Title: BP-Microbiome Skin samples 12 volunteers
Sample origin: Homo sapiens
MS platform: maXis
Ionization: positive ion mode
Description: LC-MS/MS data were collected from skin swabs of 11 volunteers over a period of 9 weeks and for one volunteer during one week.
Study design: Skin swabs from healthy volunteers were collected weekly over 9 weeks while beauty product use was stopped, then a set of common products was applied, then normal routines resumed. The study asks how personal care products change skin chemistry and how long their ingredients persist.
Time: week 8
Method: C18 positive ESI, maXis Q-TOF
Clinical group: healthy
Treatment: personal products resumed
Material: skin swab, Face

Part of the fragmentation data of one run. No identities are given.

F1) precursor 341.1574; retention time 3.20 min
{89.061,193 | 95.088,202 | 99.086,240 | 114.062,177 | 123.078,360 | 154.121,183 | 163.076,360 | 181.055,212 | 191.038,202 | 198.130,180 | 219.104,212 | 263.165,212 | 291.093,285 | 310.088,199 | 312.066,193 | 325.091,193 | 339.196,196 | 341.155,999}

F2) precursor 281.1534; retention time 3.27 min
{97.029,662 | 144.109,561 | 147.081,629 | 160.104,561 | 167.083,561 | 168.102,550 | 187.109,561 | 191.186,539 | 193.123,999 | 194.191,651 | 199.114,819 | 238.943,696 | 246.135,618 | 262.180,932 | 263.084,573 | 263.142,561 | 265.184,741 | 268.083,741}

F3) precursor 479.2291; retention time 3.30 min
{105.068,549 | 107.044,504 | 109.030,567 | 136.077,747 | 157.065,639 | 161.099,684 | 182.054,567 | 184.076,657 | 233.080,576 | 237.140,522 | 277.122,630 | 281.151,531 | 288.917,549 | 289.106,567 | 297.149,990 | 313.086,999 | 331.166,603 | 413.237,594}

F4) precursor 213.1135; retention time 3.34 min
{129.055,343 | 131.083,400 | 137.095,381 | 138.027,325 | 150.063,362 | 150.096,431 | 156.139,312 | 163.096,125 | 170.113,306 | 190.991,325 | 195.100,537 | 195.126,350 | 196.138,356 | 196.168,325 | 197.155,250 | 210.144,206 | 211.119,162 | 213.112,999}

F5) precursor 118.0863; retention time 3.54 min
{116.965,252 | 117.067,92 | 117.967,281 | 118.032,218 | 118.086,999 | 118.123,315}

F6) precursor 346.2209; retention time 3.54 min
{125.060,587 | 125.098,508 | 133.068,517 | 143.106,999 | 144.116,482 | 147.114,535 | 154.060,543 | 169.082,526 | 171.064,491 | 191.073,666 | 211.128,894 | 257.153,526 | 274.965,508 | 284.185,605 | 293.172,570 | 293.216,780 | 294.215,657 | 311.189,683}

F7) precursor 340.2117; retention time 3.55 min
{93.072,606 | 147.081,524 | 153.094,508 | 173.134,688 | 191.149,573 | 198.108,532 | 211.141,508 | 226.155,704 | 247.170,999 | 248.163,860 | 265.181,532 | 267.195,696 | 307.099,516 | 321.249,590 | 322.196,745 | 322.224,745 | 324.212,835 | 340.208,549}

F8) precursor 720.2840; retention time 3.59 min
{126.112,137 | 140.046,133 | 151.076,117 | 163.080,184 | 174.096,109 | 181.049,999 | 182.048,335 | 196.101,111 | 239.146,113 | 255.117,109 | 262.839,156 | 313.140,202 | 325.086,145 | 331.154,154 | 343.102,343 | 608.165,115 | 671.242,113 | 673.250,302}

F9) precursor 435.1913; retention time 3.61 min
{102.058,197 | 107.053,249 | 108.054,210 | 117.067,210 | 121.040,171 | 126.098,210 | 133.065,394 | 196.032,171 | 243.162,210 | 302.314,210 | 322.169,184 | 363.216,259 | 367.121,191 | 370.875,188 | 401.223,204 | 417.188,200 | 418.184,210 | 435.194,999}

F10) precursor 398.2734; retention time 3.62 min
{75.041,592 | 103.076,871 | 151.113,801 | 181.095,708 | 189.165,848 | 191.101,650 | 205.081,859 | 221.071,767 | 235.174,999 | 237.014,592 | 245.135,604 | 270.141,639 | 336.180,616 | 363.224,674 | 364.183,929 | 383.044,731 | 386.077,686 | 398.276,940}

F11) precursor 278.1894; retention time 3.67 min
{141.094,397 | 145.041,255 | 149.026,312 | 157.087,352 | 166.139,329 | 175.081,346 | 188.152,386 | 203.123,358 | 207.131,363 | 216.125,238 | 217.076,250 | 233.134,295 | 243.073,363 | 243.147,267 | 257.051,426 | 259.152,267 | 261.188,227 | 278.192,999}

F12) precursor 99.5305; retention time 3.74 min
{88.025,999}

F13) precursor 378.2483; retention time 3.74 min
{85.064,561 | 101.061,630 | 121.064,370 | 128.068,370 | 143.109,616 | 151.042,404 | 167.101,349 | 195.081,383 | 196.129,397 | 231.054,383 | 320.138,342 | 332.082,376 | 343.235,370 | 344.210,999 | 360.014,356 | 360.112,342 | 360.243,363 | 376.227,376}

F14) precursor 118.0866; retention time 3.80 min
{118.087,999 | 118.124,326}

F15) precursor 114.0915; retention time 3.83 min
{113.964,202 | 114.090,999 | 114.111,232}

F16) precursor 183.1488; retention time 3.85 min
{88.956,184 | 97.064,347 | 100.072,292 | 109.061,421 | 123.083,353 | 131.976,150 | 150.059,449 | 156.138,999 | 159.965,822 | 164.123,279 | 165.118,292 | 183.147,748}

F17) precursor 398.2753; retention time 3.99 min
{103.079,999 | 121.104,615 | 140.069,682 | 147.854,711 | 157.100,500 | 184.141,529 | 191.079,577 | 211.091,586 | 213.041,509 | 252.204,605 | 264.188,557 | 267.163,548 | 279.138,490 | 319.197,567 | 343.263,548 | 353.100,509 | 379.206,557 | 398.280,663}

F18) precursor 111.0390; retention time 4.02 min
{90.527,226 | 97.011,304 | 98.510,592 | 99.013,247 | 99.530,999 | 99.544,391 | 100.028,283 | 108.516,237}

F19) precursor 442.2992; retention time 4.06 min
{103.075,821 | 123.127,799 | 133.093,810 | 191.128,666 | 207.140,699 | 217.117,633 | 221.092,644 | 232.016,644 | 251.166,644 | 261.109,789 | 274.128,688 | 299.208,655 | 323.187,677 | 373.203,622 | 391.290,633 | 401.142,644 | 410.143,766 | 442.303,999}

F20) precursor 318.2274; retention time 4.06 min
{98.106,265 | 125.098,348 | 131.087,246 | 153.092,343 | 173.111,275 | 186.015,319 | 189.113,372 | 196.954,270 | 203.109,290 | 227.121,280 | 247.169,444 | 265.181,391 | 267.202,449 | 273.148,251 | 283.195,999 | 285.169,333 | 300.175,251 | 303.186,304}

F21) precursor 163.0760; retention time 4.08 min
{79.020,309 | 99.058,143 | 105.033,218 | 115.054,131 | 117.056,159 | 127.089,214 | 131.051,353 | 136.119,297 | 143.997,214 | 145.104,218 | 163.078,999}

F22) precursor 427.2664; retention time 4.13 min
{107.089,441 | 109.066,521 | 125.094,470 | 131.087,441 | 141.090,463 | 143.109,492 | 173.095,448 | 175.073,441 | 187.112,433 | 213.148,500 | 215.176,448 | 221.154,426 | 243.181,463 | 277.185,595 | 357.259,500 | 377.149,727 | 395.287,485 | 427.263,999}

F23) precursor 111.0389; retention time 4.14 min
{88.022,899 | 88.038,328 | 93.042,514 | 99.015,999}

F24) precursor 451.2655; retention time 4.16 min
{125.098,849 | 126.103,699 | 143.111,924 | 175.104,737 | 178.082,999 | 189.089,699 | 189.116,787 | 193.131,824 | 210.121,687 | 223.130,724 | 279.156,787 | 320.188,749 | 335.190,887 | 388.981,724 | 413.210,724 | 414.219,861 | 435.273,699 | 451.267,949}

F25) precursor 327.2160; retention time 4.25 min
{91.057,656 | 95.047,420 | 109.061,397 | 137.095,541 | 151.106,374 | 155.048,534 | 159.120,480 | 175.112,473 | 189.119,359 | 205.120,427 | 237.134,366 | 258.161,534 | 266.215,389 | 291.165,359 | 308.222,999 | 311.216,381 | 312.049,679 | 325.166,450}

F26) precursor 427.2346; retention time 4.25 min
{105.036,361 | 132.102,333 | 157.081,322 | 163.106,344 | 175.110,333 | 244.183,372 | 255.076,367 | 265.181,350 | 273.106,367 | 287.105,372 | 344.137,322 | 373.188,418 | 393.210,344 | 395.263,429 | 410.226,344 | 411.256,350 | 425.240,361 | 427.230,999}

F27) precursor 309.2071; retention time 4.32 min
{123.085,604 | 137.099,451 | 139.110,556 | 149.092,435 | 151.079,427 | 160.084,524 | 166.070,451 | 191.145,580 | 207.137,427 | 221.137,362 | 227.166,999 | 237.112,354 | 243.110,653 | 257.127,395 | 278.125,483 | 293.191,628 | 293.219,999 | 307.103,516}

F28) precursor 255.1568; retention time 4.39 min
{117.091,403 | 118.095,427 | 133.083,387 | 151.108,298 | 163.077,999 | 164.077,435 | 182.118,177 | 209.122,451 | 227.059,290 | 237.064,387 | 237.134,266 | 237.220,266 | 239.124,475 | 239.145,411 | 242.017,161 | 243.225,226}

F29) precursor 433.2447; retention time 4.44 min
{107.087,466 | 127.083,525 | 149.060,474 | 171.102,437 | 173.119,548 | 184.038,429 | 195.067,451 | 207.140,422 | 213.088,518 | 217.145,429 | 218.143,525 | 227.128,577 | 228.147,429 | 237.119,437 | 295.154,459 | 309.183,429 | 397.225,999 | 417.238,637}

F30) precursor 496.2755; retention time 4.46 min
{111.043,441 | 111.079,514 | 131.087,448 | 155.070,485 | 157.085,448 | 201.110,948 | 217.104,984 | 261.130,441 | 263.154,999 | 264.150,492 | 270.046,433 | 273.070,624 | 462.332,463 | 479.304,514 | 480.251,441 | 481.365,441 | 494.253,455 | 496.273,632}

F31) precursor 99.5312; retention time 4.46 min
{97.027,427 | 97.537,476 | 99.529,999}

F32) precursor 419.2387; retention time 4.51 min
{99.078,483 | 137.857,469 | 171.144,422 | 177.062,570 | 191.065,691 | 195.135,999 | 214.116,369 | 215.150,429 | 245.063,396 | 250.090,349 | 256.124,396 | 271.072,382 | 298.101,362 | 349.107,496 | 372.174,409 | 383.254,369 | 384.146,369 | 419.241,986}

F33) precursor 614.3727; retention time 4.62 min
{102.064,340 | 163.060,502 | 211.127,362 | 213.125,378 | 213.154,373 | 220.212,340 | 237.222,427 | 255.231,999 | 255.265,389 | 256.239,594 | 257.236,400 | 273.245,594 | 274.247,378 | 306.020,410 | 310.124,351 | 321.160,356 | 515.124,383 | 558.343,470}

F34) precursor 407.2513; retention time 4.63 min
{130.047,595 | 131.082,595 | 159.107,648 | 167.057,542 | 189.116,553 | 209.082,680 | 217.146,521 | 227.127,617 | 229.112,914 | 233.189,553 | 239.156,531 | 252.122,521 | 315.224,755 | 350.211,606 | 353.235,670 | 354.240,542 | 391.223,999 | 405.222,755}

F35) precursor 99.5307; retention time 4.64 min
{90.525,999 | 94.527,518 | 97.027,462}

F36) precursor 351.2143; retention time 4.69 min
{100.048,489 | 114.092,468 | 120.084,478 | 123.083,563 | 124.080,670 | 170.121,553 | 177.115,723 | 178.931,542 | 182.059,468 | 199.148,584 | 289.153,680 | 290.080,436 | 299.793,500 | 306.984,701 | 314.208,468 | 329.713,553 | 333.206,553 | 351.218,999}

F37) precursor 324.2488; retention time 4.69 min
{99.045,777 | 101.065,666 | 113.066,999 | 122.066,518 | 135.116,679 | 157.087,728 | 157.105,567 | 175.110,543 | 178.166,851 | 201.125,752 | 205.122,531 | 208.137,703 | 239.060,790 | 265.149,888 | 293.220,888 | 305.222,679 | 306.180,642 | 307.193,555}

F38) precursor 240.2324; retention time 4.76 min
{89.061,144 | 101.011,14 | 105.034,123 | 109.061,116 | 123.076,75 | 133.084,50 | 149.094,103 | 183.179,84 | 195.142,125 | 205.117,137 | 205.162,110 | 207.109,114 | 221.216,14 | 223.116,166 | 223.199,139 | 225.086,89 | 240.233,999}

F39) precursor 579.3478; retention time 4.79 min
{125.096,580 | 179.062,590 | 195.145,504 | 233.125,590 | 261.147,523 | 269.099,504 | 282.158,609 | 293.181,685 | 301.144,504 | 311.181,561 | 313.142,599 | 393.097,618 | 399.210,504 | 441.208,542 | 466.212,523 | 576.329,580 | 577.342,999 | 579.344,628}

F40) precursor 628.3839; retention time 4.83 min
{145.049,343 | 183.136,349 | 198.111,343 | 207.063,349 | 213.180,367 | 233.226,638 | 245.182,319 | 247.172,349 | 251.239,999 | 269.249,541 | 270.251,566 | 287.260,325 | 295.239,373 | 327.131,355 | 351.175,349 | 403.080,391 | 582.763,355 | 612.364,349}

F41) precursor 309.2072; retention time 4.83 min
{86.066,491 | 93.066,433 | 120.999,566 | 122.099,491 | 135.119,466 | 143.087,441 | 179.065,508 | 193.151,433 | 224.937,425 | 231.886,441 | 240.957,450 | 248.157,516 | 291.190,441 | 293.091,491 | 298.146,450 | 299.132,591 | 307.019,533 | 309.208,999}

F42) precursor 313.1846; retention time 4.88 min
{107.044,176 | 107.087,180 | 117.838,297 | 134.109,240 | 149.055,195 | 170.124,218 | 189.113,424 | 209.119,180 | 209.151,192 | 231.178,195 | 266.224,225 | 268.226,192 | 277.201,207 | 279.196,319 | 294.218,203 | 295.205,274 | 297.207,214 | 313.182,999}

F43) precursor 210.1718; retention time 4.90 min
{82.028,245 | 99.042,305 | 100.099,999 | 117.095,305 | 123.118,227 | 147.047,281 | 149.060,329 | 149.130,180 | 175.099,377 | 176.111,245 | 191.125,191 | 197.069,245}

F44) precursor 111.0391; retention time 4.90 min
{88.022,999 | 91.027,843 | 98.977,208 | 102.032,960}

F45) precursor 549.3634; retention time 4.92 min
{97.101,486 | 173.127,587 | 177.088,999 | 183.104,468 | 187.074,513 | 207.100,623 | 209.148,523 | 222.143,568 | 238.158,596 | 259.136,541 | 269.044,577 | 337.115,633 | 386.230,568 | 467.703,541 | 503.255,550 | 531.362,523 | 532.334,495 | 547.353,751}

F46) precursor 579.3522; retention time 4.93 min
{93.073,351 | 115.086,297 | 133.086,297 | 140.064,286 | 143.118,286 | 195.106,324 | 198.991,335 | 253.178,373 | 293.255,367 | 337.202,297 | 338.141,297 | 385.254,313 | 393.302,297 | 405.202,313 | 437.244,297 | 489.226,281 | 577.290,286 | 579.356,999}

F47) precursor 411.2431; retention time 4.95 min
{124.084,527 | 125.069,418 | 143.119,465 | 153.126,999 | 163.149,418 | 207.183,550 | 233.885,434 | 254.149,503 | 259.072,511 | 305.176,527 | 338.324,418 | 357.203,426 | 361.162,441 | 377.227,410 | 379.288,496 | 391.215,441 | 393.255,434 | 409.262,496}

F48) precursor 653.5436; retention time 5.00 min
{95.082,280 | 99.078,305 | 141.099,266 | 156.075,295 | 169.130,320 | 196.015,290 | 209.125,384 | 298.271,453 | 335.186,285 | 335.212,266 | 337.105,458 | 338.264,999 | 339.267,591 | 341.134,305 | 447.248,350 | 533.114,290 | 585.366,271 | 628.127,276}

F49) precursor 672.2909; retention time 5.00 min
{107.046,229 | 123.076,213 | 165.095,213 | 173.147,344 | 197.194,233 | 237.164,299 | 261.188,238 | 307.176,270 | 311.073,266 | 327.173,217 | 357.277,229 | 404.738,262 | 450.179,274 | 451.399,229 | 600.395,270 | 664.665,340 | 669.384,229 | 672.292,999}

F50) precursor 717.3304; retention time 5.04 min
{119.034,138 | 161.099,150 | 178.164,126 | 185.108,147 | 211.000,133 | 259.140,136 | 269.204,124 | 280.205,168 | 304.686,161 | 308.917,131 | 336.224,131 | 356.155,140 | 365.144,131 | 379.303,147 | 392.214,161 | 490.198,143 | 715.494,131 | 717.335,999}

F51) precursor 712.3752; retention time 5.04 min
{87.050,512 | 157.083,834 | 171.124,462 | 184.071,578 | 201.111,702 | 202.114,751 | 217.110,999 | 218.115,644 | 246.141,487 | 261.132,471 | 263.148,487 | 375.229,487 | 417.909,677 | 433.279,784 | 477.222,685 | 598.916,520 | 649.420,487 | 695.346,512}

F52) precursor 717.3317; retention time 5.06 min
{128.050,160 | 185.108,321 | 212.128,160 | 252.097,158 | 279.899,158 | 287.206,180 | 336.137,196 | 379.140,174 | 403.204,160 | 433.211,172 | 435.210,158 | 499.342,196 | 623.175,166 | 660.541,180 | 713.375,238 | 714.331,169 | 715.325,219 | 717.326,999}

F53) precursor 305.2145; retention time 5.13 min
{107.073,333 | 113.057,440 | 123.114,345 | 139.041,415 | 141.984,358 | 144.040,415 | 158.972,396 | 177.014,383 | 177.160,339 | 205.191,345 | 216.877,402 | 268.263,402 | 269.218,408 | 269.292,396 | 286.213,408 | 287.206,999 | 288.211,559 | 305.213,371}

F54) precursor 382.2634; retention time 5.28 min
{95.057,670 | 105.032,717 | 123.119,693 | 140.072,576 | 163.114,564 | 166.080,576 | 199.148,541 | 205.120,658 | 252.232,529 | 261.124,529 | 271.227,693 | 277.211,529 | 311.231,964 | 335.241,670 | 345.236,587 | 349.271,553 | 363.254,564 | 382.267,999}

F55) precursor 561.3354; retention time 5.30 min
{109.026,530 | 111.082,573 | 127.114,634 | 167.106,495 | 169.106,539 | 210.124,617 | 238.118,469 | 259.892,539 | 265.145,513 | 279.164,478 | 346.172,513 | 363.205,539 | 381.261,547 | 443.242,652 | 476.996,487 | 508.311,495 | 559.327,869 | 561.334,999}

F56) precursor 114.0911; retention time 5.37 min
{96.081,86 | 114.091,999}

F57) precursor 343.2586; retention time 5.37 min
{99.044,374 | 107.052,342 | 107.112,522 | 113.058,393 | 129.068,432 | 130.051,580 | 141.057,387 | 147.077,432 | 214.218,722 | 225.131,342 | 227.124,387 | 261.102,425 | 263.197,387 | 299.156,361 | 319.158,361 | 327.198,380 | 335.692,335 | 343.254,999}

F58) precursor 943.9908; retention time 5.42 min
{89.057,245 | 131.071,268 | 204.087,245 | 219.116,214 | 276.156,206 | 307.152,202 | 311.168,210 | 387.249,214 | 417.267,218 | 441.106,222 | 483.111,214 | 603.253,202 | 625.385,210 | 757.408,218 | 770.766,218 | 898.152,288 | 935.025,260 | 943.979,999}

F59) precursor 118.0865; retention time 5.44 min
{101.005,281 | 118.086,999}

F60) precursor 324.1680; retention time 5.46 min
{107.044,359 | 151.077,987 | 153.074,425 | 157.067,519 | 159.074,331 | 171.081,590 | 176.082,706 | 185.097,326 | 186.061,298 | 199.120,337 | 217.196,315 | 227.104,370 | 241.127,309 | 258.929,309 | 278.228,375 | 290.124,337 | 308.184,320 | 324.164,999}

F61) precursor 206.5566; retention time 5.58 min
{105.033,999 | 119.004,331 | 149.058,139 | 149.096,193 | 160.990,229 | 176.045,130 | 179.003,175 | 186.044,314 | 195.045,381 | 195.078,49 | 197.017,394 | 204.053,336 | 204.082,229 | 205.023,179}

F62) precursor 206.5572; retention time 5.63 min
{105.036,999 | 106.041,351 | 121.937,41 | 195.046,785 | 195.206,124 | 197.005,407 | 204.048,427}

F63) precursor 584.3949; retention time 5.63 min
{185.089,197 | 185.132,190 | 203.188,167 | 207.129,193 | 212.067,170 | 271.171,170 | 272.207,200 | 284.188,999 | 300.303,197 | 301.211,183 | 321.260,187 | 337.106,170 | 389.228,180 | 421.220,177 | 449.159,203 | 563.017,321 | 564.273,180 | 566.365,170}

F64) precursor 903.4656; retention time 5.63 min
{135.082,147 | 152.988,133 | 289.139,190 | 303.210,133 | 311.124,169 | 334.183,157 | 337.103,999 | 338.110,281 | 340.188,145 | 432.279,169 | 465.097,136 | 469.051,155 | 492.058,136 | 589.348,152 | 619.220,533 | 619.302,140 | 620.215,171 | 665.307,157}

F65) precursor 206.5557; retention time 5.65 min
{106.037,270 | 117.955,670 | 149.063,846 | 179.123,623 | 187.120,799 | 189.169,999 | 197.010,670 | 204.062,799}

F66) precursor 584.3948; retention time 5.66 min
{111.011,541 | 127.076,496 | 140.069,473 | 145.101,572 | 150.062,404 | 164.083,640 | 175.131,488 | 178.122,450 | 183.096,404 | 201.125,496 | 213.146,587 | 231.139,397 | 284.191,999 | 285.202,427 | 311.136,442 | 322.269,404 | 336.232,458 | 381.133,389}

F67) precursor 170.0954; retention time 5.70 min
{107.085,284 | 143.071,290 | 152.024,374 | 170.099,999}

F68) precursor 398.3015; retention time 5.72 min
{81.067,583 | 115.092,759 | 121.108,611 | 123.085,564 | 123.118,999 | 135.082,564 | 151.037,555 | 159.073,971 | 219.131,768 | 223.199,638 | 286.849,537 | 311.157,481 | 347.256,684 | 360.188,518 | 371.205,814 | 381.271,897 | 382.294,555 | 396.716,472}

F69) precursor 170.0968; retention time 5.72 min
{93.058,443 | 170.096,999}

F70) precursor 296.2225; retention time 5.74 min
{84.958,361 | 107.050,435 | 107.083,574 | 119.089,500 | 123.081,731 | 149.101,500 | 149.145,472 | 157.082,999 | 161.018,361 | 167.071,518 | 169.153,379 | 201.105,398 | 203.162,490 | 236.907,462 | 241.065,370 | 251.201,490 | 277.201,611 | 296.220,759}

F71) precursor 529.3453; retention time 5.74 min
{167.106,670 | 181.124,707 | 187.148,890 | 199.114,731 | 203.117,707 | 207.200,743 | 209.156,755 | 223.036,682 | 233.153,780 | 241.124,646 | 303.082,670 | 331.665,658 | 359.260,658 | 408.036,755 | 433.193,768 | 479.270,695 | 527.132,707 | 527.333,999}

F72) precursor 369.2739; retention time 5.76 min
{105.036,425 | 111.113,404 | 130.050,800 | 131.053,439 | 136.126,482 | 140.147,475 | 147.076,397 | 168.817,397 | 231.084,418 | 240.171,524 | 240.239,425 | 258.283,460 | 291.189,397 | 306.236,510 | 311.143,475 | 333.209,432 | 351.257,404 | 369.270,999}

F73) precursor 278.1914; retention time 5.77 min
{107.079,254 | 134.065,315 | 141.073,323 | 161.018,415 | 205.094,369 | 233.130,676 | 234.213,369 | 236.119,215 | 261.144,507 | 261.166,46 | 262.144,269 | 267.195,330 | 278.193,999}

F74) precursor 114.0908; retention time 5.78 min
{109.581,23 | 114.092,999}
